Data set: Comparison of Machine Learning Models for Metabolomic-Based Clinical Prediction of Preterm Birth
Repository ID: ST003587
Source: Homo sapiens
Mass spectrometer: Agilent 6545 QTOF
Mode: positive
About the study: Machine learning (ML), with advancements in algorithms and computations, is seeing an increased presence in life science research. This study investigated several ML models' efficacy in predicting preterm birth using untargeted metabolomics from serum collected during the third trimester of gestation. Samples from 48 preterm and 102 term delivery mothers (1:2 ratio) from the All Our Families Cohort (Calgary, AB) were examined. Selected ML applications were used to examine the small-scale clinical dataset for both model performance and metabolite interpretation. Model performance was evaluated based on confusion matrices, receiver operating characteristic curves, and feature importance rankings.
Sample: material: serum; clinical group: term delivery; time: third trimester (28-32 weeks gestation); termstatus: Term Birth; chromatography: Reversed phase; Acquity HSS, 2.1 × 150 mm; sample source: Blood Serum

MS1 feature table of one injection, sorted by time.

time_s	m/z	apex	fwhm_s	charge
102	152.070	2.1e3	7	-
102	204.123	1.1e3	7	-
102	150.052	1.9e3	9	-
103	247.105	1.1e3	8	-
103	246.206	6.1e2	8	-
103	102.001	6.1e2	5	-
103	88.076	7.6e2	6	-
103	200.128	5.9e2	5	-
104	96.044	5.3e2	5	-
104	225.123	1.1e3	7	-
104	146.118	1.1e3	4	-
104	165.063	5.9e2	6	-
105	168.063	3.1e3	7	-
105	72.937	1.2e3	132	-
105	253.068	6.2e2	6	-
105	323.064	5.6e2	7	-
105	237.035	1.3e3	5	-
105	162.036	1.2e3	6	-
106	365.086	9.6e2	5	-
106	170.024	5.9e2	11	-
106	198.148	1.5e3	5	-
106	213.073	2.9e3	7	1
106	132.044	6.3e2	6	-
106	284.111	5.9e2	17	-
107	133.052	8.2e2	7	-
107	217.038	5.7e2	7	-
107	275.046	5.5e2	4	-
107	124.991	1.7e3	5	-
107	115.076	1.1e3	6	-
107	109.023	1.1e3	4	-
108	169.057	1.3e3	3	-
108	97.991	6.3e2	5	-
108	166.018	5.7e2	5	-
108	69.515	5.1e2	5	-
108	131.002	1.9e3	19	-
108	193.997	1.1e3	54	-
108	361.077	5.2e2	9	-
108	293.090	7.9e2	7	-
109	97.065	5.6e2	7	-
109	204.142	5.8e2	7	-
110	303.035	5.7e2	11	-
111	95.026	3.0e3	7	-
111	189.052	9.9e2	6	-
111	90.948	9.1e2	56	-
111	88.932	5.6e2	102	-
111	151.096	3.7e3	6	-
111	201.073	1.9e3	15	-
111	168.123	9.9e2	6	-
111	141.049	8.2e2	7	-
112	125.068	9.4e2	6	-
113	103.086	8.5e2	7	-
113	97.968	6.4e2	82	-
113	255.084	1.3e3	5	-
113	118.028	6.0e2	5	-
113	143.068	3.7e3	6	1
114	184.028	5.5e2	12	-
114	275.109	1.3e3	6	-
114	187.057	1.2e3	6	-
114	157.047	1.1e3	6	-
114	259.078	9.8e2	7	-
114	217.098	8.4e2	13	-
114	113.031	6.1e2	6	-
114	92.518	5.0e2	5	-
115	314.120	8.0e2	6	-
115	293.146	1.2e3	7	-
115	280.091	5.9e2	12	-
115	116.016	6.8e2	7	-
116	196.094	1.6e3	6	-
116	202.084	7.5e2	7	-
116	210.074	1.4e3	7	-
116	171.020	1.7e3	6	-
116	100.076	1.1e3	11	-
117	223.105	1.6e3	7	-
117	269.185	8.1e2	8	-
117	180.102	1.4e3	7	-
117	277.059	1.2e3	8	-
117	90.091	8.7e2	12	-
117	93.010	6.5e2	8	-
117	217.038	8.5e2	9	-
117	181.058	6.4e2	8	-
117	147.002	2.6e3	9	-
117	184.094	7.8e2	10	-
118	189.013	3.6e3	10	-
118	231.017	1.1e3	7	-
118	359.068	8.9e2	5	-
118	139.034	3.6e3	7	-
118	231.084	2.6e3	8	-
119	139.535	5.3e2	6	-
119	113.523	3.5e3	7	-
119	166.039	1.1e3	6	-
119	242.010	5.6e2	7	-
120	204.123	2.6e3	6	1
120	192.032	7.5e2	7	-
120	162.058	6.8e2	5	-
120	246.206	5.4e2	7	-
120	234.133	1.7e3	13	-
120	217.154	1.7e3	13	-
120	247.072	1.9e3	7	-
120	273.094	1.0e3	12	-
121	182.079	1.5e3	8	-
